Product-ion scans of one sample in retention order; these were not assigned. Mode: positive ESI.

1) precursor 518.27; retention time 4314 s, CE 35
#m/z (Th);int
267.05;3.2
280.89;6.1
369.27;5.9
387.18;100.0
500.12;4.5

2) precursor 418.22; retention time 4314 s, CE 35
#m/z (Th);int
263.07;3.3
267.09;4.1
281.04;6.3
369.19;6.5
387.14;100.0

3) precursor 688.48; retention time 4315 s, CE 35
#m/z (Th);int
266.51;3.2
284.38;24.1
302.30;100.0
471.65;13.3
472.59;11.5
628.76;3.4
671.44;3.8
673.25;3.1

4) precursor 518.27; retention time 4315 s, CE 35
#m/z (Th);int
267.20;4.0
281.19;7.3
368.99;6.2
387.11;100.0

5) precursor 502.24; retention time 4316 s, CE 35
#m/z (Th);int
211.46;10.5
249.29;20.2
266.56;5.8
267.25;3.6
287.46;7.7
317.58;5.3
387.59;97.9
388.22;100.0
448.88;12.9
485.20;82.5

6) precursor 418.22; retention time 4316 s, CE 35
#m/z (Th);int
267.04;4.4
281.12;3.1
369.22;6.3
387.12;100.0

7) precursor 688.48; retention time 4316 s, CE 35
#m/z (Th);int
284.52;5.3
302.28;100.0
453.23;3.5
454.46;5.4
471.38;13.6
472.32;26.5
498.48;3.9
527.45;5.5
670.27;7.2

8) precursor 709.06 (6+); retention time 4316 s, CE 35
#m/z (Th);int
781.40;8.3
795.69;6.5
976.54;7.0
1928.98;4.4
1961.89;5.0
1974.74;5.4
1977.70;11.2
1985.86;12.9
1990.28;5.1
1993.12;100.0

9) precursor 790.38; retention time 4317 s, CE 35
#m/z (Th);int
215.18;37.1
288.05;51.5
324.21;24.2
536.74;27.1
543.59;80.9
574.36;80.7
663.55;20.9
704.07;100.0
771.96;40.2
776.24;40.8

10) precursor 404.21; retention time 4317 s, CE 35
#m/z (Th);int
387.35;24.4
388.16;100.0

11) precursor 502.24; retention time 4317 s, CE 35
#m/z (Th);int
194.59;8.7
233.55;6.2
263.84;7.0
331.51;8.2
339.36;9.0
375.41;6.1
387.08;39.3
388.10;100.0
442.62;8.2
485.41;33.2

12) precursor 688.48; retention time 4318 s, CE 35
#m/z (Th);int
254.27;3.5
284.34;15.4
302.38;100.0
471.38;15.4
472.39;14.5
678.84;5.2

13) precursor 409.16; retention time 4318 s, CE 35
#m/z (Th);int
289.27;100.0
290.05;8.3
295.10;8.3
350.38;8.7
363.38;17.6
365.48;7.0
373.34;10.5
379.06;20.4
390.60;18.4
391.30;66.7

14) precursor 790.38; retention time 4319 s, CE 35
#m/z (Th);int
272.14;42.0
311.87;60.4
463.12;80.7
469.22;67.2
643.32;69.3
727.53;99.1
743.44;54.5
766.60;75.9
767.24;100.0
772.58;40.5

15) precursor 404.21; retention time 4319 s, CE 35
#m/z (Th);int
387.28;12.8
388.14;100.0

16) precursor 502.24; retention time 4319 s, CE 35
#m/z (Th);int
245.81;4.6
265.37;4.6
281.14;4.2
309.27;6.8
387.53;47.8
388.31;100.0
394.93;4.6
405.56;6.3
420.68;4.7
485.10;11.9

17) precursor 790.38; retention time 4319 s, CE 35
#m/z (Th);int
253.78;19.6
386.97;24.5
559.16;36.2
586.50;100.0
615.31;69.5
622.51;15.4
678.79;22.5
696.29;20.4
771.94;93.3
782.77;65.8

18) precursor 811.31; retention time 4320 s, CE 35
#m/z (Th);int
396.11;33.2
408.19;24.7
523.43;30.8
583.12;36.2
595.34;50.7
726.15;85.3
729.46;41.9
772.20;28.4
773.64;100.0
793.17;46.8

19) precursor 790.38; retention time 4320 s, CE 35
#m/z (Th);int
387.19;100.0
550.46;59.3
566.85;26.2
568.67;48.3
673.25;56.5
675.72;53.8
712.05;42.9
713.44;40.4

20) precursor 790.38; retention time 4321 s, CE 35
#m/z (Th);int
277.50;81.6
387.24;61.6
473.14;38.6
491.27;40.2
575.29;43.5
686.38;64.0
715.44;100.0
759.27;89.5
772.98;41.6
779.70;38.6

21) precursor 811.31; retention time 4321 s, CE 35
#m/z (Th);int
507.19;42.8
754.49;78.8
775.95;68.4
784.85;59.0
786.07;67.8
790.75;70.9
792.75;65.6
799.63;55.6
800.40;100.0
802.26;41.9

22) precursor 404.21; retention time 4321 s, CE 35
#m/z (Th);int
387.63;30.3
388.24;100.0

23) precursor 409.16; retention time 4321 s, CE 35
#m/z (Th);int
161.06;16.5
175.17;27.7
229.33;8.8
289.22;100.0
341.34;23.4
363.19;25.5
379.12;42.1
380.61;11.7
390.37;8.5
391.57;29.4

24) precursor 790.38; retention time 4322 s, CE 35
#m/z (Th);int
316.67;5.9
430.45;8.2
491.21;44.1
597.47;31.0
679.71;24.1
768.28;36.8
773.60;38.5
775.00;100.0

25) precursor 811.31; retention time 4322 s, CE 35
#m/z (Th);int
595.15;44.6
611.46;14.6
690.28;43.9
719.82;30.7
764.02;100.0
768.78;64.2
793.40;46.6

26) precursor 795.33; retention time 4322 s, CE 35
#m/z (Th);int
409.30;100.0
527.12;17.4
704.95;13.2
714.46;24.1
727.19;22.4
751.17;22.6
764.26;34.6
779.06;18.0
781.81;11.5
784.92;19.4

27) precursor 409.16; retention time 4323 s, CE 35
#m/z (Th);int
195.08;9.9
273.16;5.7
289.16;100.0
290.44;13.6
296.62;17.3
333.39;8.0
339.77;12.0
365.51;7.7
391.64;8.8
399.55;11.4

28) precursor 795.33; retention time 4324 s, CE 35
#m/z (Th);int
408.77;19.3
409.38;100.0
478.16;13.0
722.67;8.2
727.06;20.4
746.18;10.6
756.13;17.0
762.51;12.3
777.24;13.2
779.11;21.0

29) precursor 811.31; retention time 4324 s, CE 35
#m/z (Th);int
406.05;7.1
650.95;5.1
679.70;47.9
685.70;32.2
723.58;24.2
768.56;6.7
794.60;14.1
802.26;100.0

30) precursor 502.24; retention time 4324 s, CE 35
#m/z (Th);int
281.14;7.4
369.30;7.8
387.17;100.0
389.16;3.3
486.15;3.9

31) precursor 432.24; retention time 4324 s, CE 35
#m/z (Th);int
263.00;4.4
267.03;7.0
281.10;5.3
369.23;7.6
386.63;10.3
387.23;100.0

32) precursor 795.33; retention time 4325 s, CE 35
#m/z (Th);int
249.43;5.3
409.20;100.0
615.91;11.6
658.37;9.4
663.46;9.0
686.54;6.9
705.62;19.7
706.64;5.7
738.15;8.7
779.12;9.9

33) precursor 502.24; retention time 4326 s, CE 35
#m/z (Th);int
281.02;6.0
369.29;11.3
387.11;100.0

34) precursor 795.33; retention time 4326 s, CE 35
#m/z (Th);int
409.18;40.6
410.38;57.7
527.30;26.7
643.85;59.4
713.03;30.2
746.71;21.9
774.40;29.2
783.80;100.0
785.64;60.4
786.29;24.0

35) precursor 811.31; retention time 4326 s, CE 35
#m/z (Th);int
354.11;25.7
467.61;23.8
498.94;61.6
584.48;25.1
698.46;26.2
735.27;44.4
755.19;29.5
761.46;100.0
763.25;62.5
799.30;91.5

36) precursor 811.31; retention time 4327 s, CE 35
#m/z (Th);int
262.27;23.6
534.02;22.3
538.70;17.7
740.68;54.5
762.51;21.8
784.73;100.0
792.96;84.5
793.90;67.1

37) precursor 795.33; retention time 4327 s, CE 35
#m/z (Th);int
409.32;50.7
410.40;40.2
613.50;49.9
629.10;32.7
671.74;98.9
692.82;85.0
712.49;21.9
762.36;60.3
773.27;100.0
777.92;48.9

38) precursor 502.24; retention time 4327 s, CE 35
#m/z (Th);int
267.03;6.9
281.12;4.1
387.13;100.0

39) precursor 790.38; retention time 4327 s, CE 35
#m/z (Th);int
386.68;59.9
542.45;52.3
652.89;94.1
679.47;51.0
697.04;69.9
709.50;60.4
768.60;100.0
771.40;56.5
773.52;88.1
780.41;85.0

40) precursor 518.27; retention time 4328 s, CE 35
#m/z (Th);int
263.08;4.7
280.99;3.6
303.26;6.8
370.27;8.0
387.37;27.1
388.22;100.0
496.41;3.0

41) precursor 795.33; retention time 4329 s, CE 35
#m/z (Th);int
409.24;100.0
410.15;65.8
646.93;31.3
727.65;20.1
737.66;26.5
756.07;23.0
760.90;18.8
763.89;20.3
778.42;19.6
779.08;16.1

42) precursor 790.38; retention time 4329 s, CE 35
#m/z (Th);int
424.50;17.1
474.03;20.9
558.86;25.4
679.40;52.5
704.68;15.4
733.22;100.0
736.64;45.3
746.46;17.8
768.43;34.8
773.88;42.9

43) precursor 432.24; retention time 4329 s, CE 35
#m/z (Th);int
267.13;5.9
281.10;7.1
369.25;6.0
387.14;100.0

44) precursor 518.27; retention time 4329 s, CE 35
#m/z (Th);int
262.95;3.1
266.94;4.6
267.98;3.9
281.06;5.4
282.07;4.1
303.30;3.1
370.28;5.5
387.16;71.2
388.25;100.0
501.19;3.6

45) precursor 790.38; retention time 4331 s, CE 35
#m/z (Th);int
408.25;60.1
463.36;62.1
659.88;86.4
661.38;100.0
679.39;63.4
709.68;52.8
740.52;46.8
773.47;50.0
774.22;71.7
776.66;56.9

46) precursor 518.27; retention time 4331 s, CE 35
#m/z (Th);int
266.84;5.2
281.11;7.5
370.33;6.5
387.18;37.2
388.19;100.0

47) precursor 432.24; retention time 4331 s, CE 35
#m/z (Th);int
265.13;3.5
266.92;3.7
281.12;11.2
369.30;5.3
387.13;100.0
414.27;4.9

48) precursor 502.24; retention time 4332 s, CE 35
#m/z (Th);int
218.04;3.0
263.17;3.1
280.94;7.1
369.21;5.4
387.14;100.0

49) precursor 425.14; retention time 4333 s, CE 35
#m/z (Th);int
162.70;24.1
297.17;26.7
331.42;24.8
336.48;60.4
372.79;43.4
375.20;100.0
389.41;23.3
393.74;22.4
406.43;50.7
407.39;48.7

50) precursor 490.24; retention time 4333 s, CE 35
#m/z (Th);int
267.29;11.3
341.26;17.8
346.22;12.3
351.98;11.7
369.18;14.8
383.12;16.2
387.14;100.0
441.27;17.5
444.39;12.3
472.28;18.8

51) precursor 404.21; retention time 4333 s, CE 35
#m/z (Th);int
387.12;100.0

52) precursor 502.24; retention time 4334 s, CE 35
#m/z (Th);int
265.11;4.8
267.05;3.7
281.05;4.9
369.25;6.9
387.15;100.0

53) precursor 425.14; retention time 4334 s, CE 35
#m/z (Th);int
240.17;15.7
273.56;20.4
331.41;11.3
365.35;14.5
367.47;10.7
389.24;18.8
406.23;34.9
407.24;100.0
415.85;54.0
424.90;32.3

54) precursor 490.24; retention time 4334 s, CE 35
#m/z (Th);int
266.94;52.2
341.20;48.4
369.38;31.7
387.06;100.0
420.04;38.4
430.61;41.1
454.14;30.0
455.25;38.9
472.13;64.1
472.92;47.5

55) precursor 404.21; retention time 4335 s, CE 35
#m/z (Th);int
387.05;100.0

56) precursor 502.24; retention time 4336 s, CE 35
#m/z (Th);int
266.90;4.6
281.07;9.9
369.22;8.7
387.18;100.0

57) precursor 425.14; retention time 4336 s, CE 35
#m/z (Th);int
151.24;11.8
164.17;45.6
165.20;20.7
202.37;11.8
270.37;22.5
292.38;77.6
293.26;51.0
365.46;66.2
367.71;27.1
407.34;100.0

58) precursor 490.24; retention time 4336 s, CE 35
#m/z (Th);int
281.18;27.3
293.21;33.5
327.32;30.7
341.14;31.3
359.09;33.7
369.14;23.8
387.17;94.0
419.68;41.2
470.36;100.0
472.09;33.5

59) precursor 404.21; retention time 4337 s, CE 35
#m/z (Th);int
387.06;100.0

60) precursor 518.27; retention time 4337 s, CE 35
#m/z (Th);int
263.02;3.0
266.77;5.3
281.12;7.5
369.12;6.9
387.13;100.0

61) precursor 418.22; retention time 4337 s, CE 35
#m/z (Th);int
266.92;3.3
281.10;8.2
369.22;5.6
387.21;100.0

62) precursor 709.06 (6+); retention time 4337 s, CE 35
#m/z (Th);int
1908.80;11.3
1949.06;12.5
1952.83;8.6
1966.79;17.5
1968.81;7.9
1972.75;100.0
1984.68;10.2
1989.77;7.1
1995.57;12.4
1996.38;6.3

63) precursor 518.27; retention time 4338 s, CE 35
#m/z (Th);int
281.16;7.2
369.18;6.1
386.61;10.0
387.26;100.0

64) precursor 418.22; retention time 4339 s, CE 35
#m/z (Th);int
281.06;6.0
369.27;5.0
387.18;100.0

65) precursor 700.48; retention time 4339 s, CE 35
#m/z (Th);int
287.06;3.0
296.48;52.0
314.22;100.0
640.03;3.2
663.84;5.1
683.42;3.0

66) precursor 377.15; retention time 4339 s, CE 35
#m/z (Th);int
331.17;100.0

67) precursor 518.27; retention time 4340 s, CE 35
#m/z (Th);int
267.01;3.6
281.08;6.4
369.28;5.1
387.13;100.0

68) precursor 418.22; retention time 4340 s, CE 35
#m/z (Th);int
281.01;5.1
369.15;5.9
387.13;100.0

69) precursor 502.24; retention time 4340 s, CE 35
#m/z (Th);int
280.94;14.1
282.23;9.1
370.15;6.7
377.38;6.9
387.22;35.9
388.08;100.0
430.14;7.4
457.13;7.2
484.83;14.3
494.48;9.8

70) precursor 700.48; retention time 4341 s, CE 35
#m/z (Th);int
266.25;3.4
296.33;56.3
314.18;100.0
629.03;3.5
669.04;8.2

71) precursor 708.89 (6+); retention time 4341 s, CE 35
#m/z (Th);int
781.16;23.5
976.58;17.9
1881.05;32.0
1922.07;22.4
1959.18;21.2
1984.62;17.6
1987.68;16.2
1989.24;17.0
1994.57;54.9
1999.33;100.0

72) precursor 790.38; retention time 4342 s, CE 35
#m/z (Th);int
221.41;9.5
305.23;21.2
459.47;71.2
478.17;19.6
579.25;38.1
657.82;100.0
703.36;28.0
752.38;82.6

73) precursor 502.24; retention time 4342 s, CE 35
#m/z (Th);int
354.08;3.7
387.14;32.7
388.25;100.0
433.11;5.9
468.15;3.1
485.24;15.9

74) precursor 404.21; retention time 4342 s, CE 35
#m/z (Th);int
388.10;100.0

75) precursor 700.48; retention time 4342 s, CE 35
#m/z (Th);int
266.00;4.0
278.44;3.4
296.32;57.9
314.29;100.0
646.02;6.9
648.84;3.4
668.01;6.4
669.14;10.8
682.90;7.0
683.70;3.0

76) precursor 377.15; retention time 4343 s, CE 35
#m/z (Th);int
331.18;100.0

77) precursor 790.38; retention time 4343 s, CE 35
#m/z (Th);int
327.18;42.8
440.45;40.2
446.17;20.1
464.36;100.0
528.27;26.7
536.82;21.9
708.02;67.3
756.94;81.6
762.83;57.7
765.32;54.7

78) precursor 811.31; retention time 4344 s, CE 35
#m/z (Th);int
314.37;60.7
425.37;40.1
609.24;37.7
633.96;52.0
659.58;73.9
706.25;100.0
793.48;11.0

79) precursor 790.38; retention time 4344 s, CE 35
#m/z (Th);int
373.22;55.4
527.84;56.2
575.66;100.0
608.47;75.1
649.10;76.2
652.53;77.9
735.72;57.1
745.79;62.4
768.75;68.8
773.54;54.6

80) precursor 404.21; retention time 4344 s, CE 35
#m/z (Th);int
356.26;3.4
387.64;47.0
388.29;100.0

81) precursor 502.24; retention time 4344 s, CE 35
#m/z (Th);int
368.72;4.5
370.11;11.3
387.08;25.3
388.16;100.0
429.24;3.2
467.37;5.9
484.99;17.1

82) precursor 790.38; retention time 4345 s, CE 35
#m/z (Th);int
314.37;36.0
397.14;51.9
403.97;55.9
470.10;33.1
560.02;100.0
574.56;92.1
576.87;30.2
702.23;27.6
752.34;79.3
772.73;33.4

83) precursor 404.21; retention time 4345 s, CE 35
#m/z (Th);int
388.10;100.0

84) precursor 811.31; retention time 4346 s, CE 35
#m/z (Th);int
252.99;44.2
481.33;61.6
578.41;35.3
593.11;100.0
753.65;79.2
765.24;50.1
774.18;74.6
783.10;96.4
792.32;75.9
794.09;44.4

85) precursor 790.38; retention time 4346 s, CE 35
#m/z (Th);int
511.27;6.7
671.87;48.9
673.05;7.0
730.96;16.0
742.87;49.7
744.83;7.6
755.86;12.4
764.17;6.6
773.45;15.3
775.22;100.0

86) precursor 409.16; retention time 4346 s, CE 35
#m/z (Th);int
183.90;19.0
289.19;100.0
290.26;17.7
323.00;23.2
349.03;28.6
365.67;20.5
379.09;22.1
389.70;17.0
390.62;40.6
391.49;20.3

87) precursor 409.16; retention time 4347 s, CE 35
#m/z (Th);int
166.18;11.3
287.09;17.7
289.20;100.0
293.16;7.6
301.06;7.6
306.53;10.1
326.91;10.3
333.15;12.6
390.37;40.2
391.34;73.2

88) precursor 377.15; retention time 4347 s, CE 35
#m/z (Th);int
331.15;100.0
333.21;3.9

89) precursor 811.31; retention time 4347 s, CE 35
#m/z (Th);int
329.22;58.9
505.20;40.7
582.47;47.5
679.64;50.9
737.00;88.0
767.01;100.0
774.59;45.9
784.43;75.0
792.51;38.4
793.51;92.0

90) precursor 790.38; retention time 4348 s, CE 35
#m/z (Th);int
555.35;26.2
586.34;13.8
727.48;100.0
747.08;40.7
755.40;60.4
757.16;24.6
765.26;29.2
773.16;19.8
778.51;84.6
782.93;15.1

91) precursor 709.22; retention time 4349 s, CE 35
#m/z (Th);int
560.76;47.3
662.94;59.9
675.36;57.7
679.92;57.8
682.60;60.4
684.02;44.8
686.60;31.3
689.83;94.5
692.24;100.0
697.67;37.7

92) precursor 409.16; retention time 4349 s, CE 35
#m/z (Th);int
108.23;41.8
259.16;13.5
289.11;100.0
324.17;13.7
349.47;26.7
358.37;24.5
365.43;17.5
379.27;15.1
390.60;39.6
391.51;83.9

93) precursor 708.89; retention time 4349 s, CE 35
#m/z (Th);int
664.45;18.6
671.46;15.7
675.25;19.4
676.99;30.9
682.01;21.9
686.12;26.5
686.95;15.1
689.14;12.7
690.10;43.2
692.32;100.0

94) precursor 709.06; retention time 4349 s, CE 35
#m/z (Th);int
374.44;19.2
557.53;18.4
621.75;21.0
632.87;40.6
657.56;27.0
686.77;100.0
689.54;28.9
692.44;20.0
693.19;33.7
696.48;27.9

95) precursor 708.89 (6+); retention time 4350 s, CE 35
#m/z (Th);int
692.56;26.9
781.81;31.5
795.56;29.6
802.06;39.2
976.53;28.6
1954.87;100.0
1967.79;27.1
1979.63;55.3
1984.00;24.1
1986.02;45.6

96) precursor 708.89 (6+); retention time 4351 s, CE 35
#m/z (Th);int
801.79;30.8
1778.83;30.6
1950.63;26.7
1962.98;25.6
1967.60;95.4
1982.42;45.8
1983.32;27.7
1988.60;100.0
1997.65;34.9
1999.41;45.0

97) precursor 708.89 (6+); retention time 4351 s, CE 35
#m/z (Th);int
761.67;39.2
795.44;61.6
801.23;55.0
802.09;55.3
976.60;74.5
1001.50;57.5
1944.58;96.3
1965.31;43.7
1982.96;39.2
1985.72;100.0

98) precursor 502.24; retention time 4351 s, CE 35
#m/z (Th);int
266.73;3.9
267.35;4.4
277.24;3.7
281.18;6.6
355.18;4.7
369.16;6.2
387.09;100.0
389.34;4.8
426.41;4.1
486.13;15.9

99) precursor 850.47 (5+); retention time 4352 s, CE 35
#m/z (Th);int
976.44;24.9
1001.78;25.0
1838.92;37.0
1878.59;30.9
1958.50;24.3
1974.81;98.3
1976.30;26.0
1983.70;100.0
1987.65;83.8
1988.84;37.6

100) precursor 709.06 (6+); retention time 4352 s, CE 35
#m/z (Th);int
1934.11;28.9
1938.86;28.3
1959.03;100.0
1968.90;43.1
1982.09;30.4
1985.12;28.0
1989.50;27.9
1995.10;22.7
1997.96;26.1
1999.29;36.1

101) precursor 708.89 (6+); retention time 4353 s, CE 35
#m/z (Th);int
692.19;31.6
781.52;39.6
795.07;27.0
798.56;26.8
801.35;34.4
976.74;38.4
1946.40;34.3
1952.87;32.4
1974.05;25.5
1977.75;100.0

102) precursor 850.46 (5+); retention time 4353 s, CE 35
#m/z (Th);int
951.87;29.2
976.61;100.0
1001.08;55.8
1001.73;32.0
1947.58;81.4
1953.77;53.3
1960.02;69.2
1964.77;31.9
1975.49;36.4
1991.34;43.0

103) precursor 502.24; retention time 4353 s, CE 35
#m/z (Th);int
337.36;8.7
355.15;6.8
369.07;3.5
373.36;4.7
376.62;3.8
387.16;100.0
455.27;4.7
486.13;11.9
486.99;3.8

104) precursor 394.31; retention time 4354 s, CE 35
#m/z (Th);int
137.99;3.9
156.09;29.7
348.24;44.4
363.14;3.0
376.23;100.0
377.37;25.9

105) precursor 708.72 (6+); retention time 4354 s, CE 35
#m/z (Th);int
781.51;19.9
795.73;15.2
798.24;12.0
1001.66;11.5
1925.02;18.8
1933.00;46.8
1942.70;11.2
1988.05;100.0
1991.46;14.5
1995.18;11.6

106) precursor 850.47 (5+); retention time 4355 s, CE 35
#m/z (Th);int
1958.15;76.7
1965.60;61.5
1971.74;31.4
1975.49;31.4
1976.42;55.9
1985.02;67.9
1986.86;29.6
1991.46;40.9
1992.76;59.7
1996.63;100.0

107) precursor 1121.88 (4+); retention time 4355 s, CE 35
#m/z (Th);int
1933.20;39.0
1949.62;26.9
1956.81;21.5
1960.70;16.7
1974.73;49.4
1981.18;38.7
1984.33;15.7
1992.43;32.0
1997.12;100.0
1999.40;17.5

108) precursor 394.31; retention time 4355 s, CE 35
#m/z (Th);int
156.07;38.8
242.83;3.4
341.23;4.3
348.34;90.6
376.23;100.0
377.29;11.9

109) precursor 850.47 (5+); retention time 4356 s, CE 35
#m/z (Th);int
1799.75;23.0
1967.43;18.1
1976.52;27.0
1979.30;29.4
1980.70;21.3
1985.72;100.0
1991.54;19.6
1994.86;28.9
1997.60;20.4
1998.68;74.4

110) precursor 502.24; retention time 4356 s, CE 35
#m/z (Th);int
219.63;5.2
263.24;7.6
266.79;6.7
281.15;5.4
369.05;7.6
387.04;100.0
456.24;6.7
466.63;8.2
467.26;7.2
483.83;12.8

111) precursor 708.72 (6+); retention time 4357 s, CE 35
#m/z (Th);int
1931.73;48.2
1943.89;53.0
1960.69;56.4
1972.69;37.4
1976.78;84.1
1988.70;49.7
1990.35;37.7
1991.18;100.0
1996.16;34.4
1997.08;35.8

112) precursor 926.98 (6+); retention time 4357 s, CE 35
#m/z (Th);int
880.35;41.5
1924.65;50.1
1932.42;53.7
1944.82;46.7
1947.33;41.7
1967.88;100.0
1978.46;41.5
1982.33;54.7
1985.52;83.4
1997.80;64.0

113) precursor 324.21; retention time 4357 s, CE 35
#m/z (Th);int
212.03;4.0
268.14;100.0

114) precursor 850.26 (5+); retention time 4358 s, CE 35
#m/z (Th);int
951.73;29.4
976.85;17.9
1915.59;18.5
1952.58;21.3
1953.93;17.8
1982.08;25.9
1986.09;18.8
1993.06;34.3
1993.86;100.0
1997.34;22.2

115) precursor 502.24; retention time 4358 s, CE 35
#m/z (Th);int
267.13;6.9
323.09;5.6
325.24;7.3
371.57;5.5
387.14;100.0
388.81;5.3
442.44;6.1
448.88;11.5
483.69;8.8
484.43;13.0

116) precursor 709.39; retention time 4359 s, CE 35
#m/z (Th);int
560.77;13.1
654.97;13.6
672.16;18.0
679.68;17.7
686.70;42.2
689.02;19.8
689.93;22.9
691.70;14.7
692.41;100.0
697.45;16.5

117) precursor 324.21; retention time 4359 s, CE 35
#m/z (Th);int
268.15;100.0

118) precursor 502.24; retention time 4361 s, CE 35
#m/z (Th);int
369.14;21.3
387.20;100.0
405.72;12.7
439.31;15.3
441.47;15.9
455.54;12.3
469.28;16.6
470.21;10.9
471.06;15.9
484.06;43.3

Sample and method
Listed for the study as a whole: food metagenome, blank sample
Instrument: LTQ-FT (Thermo Fisher Scientific)
Sample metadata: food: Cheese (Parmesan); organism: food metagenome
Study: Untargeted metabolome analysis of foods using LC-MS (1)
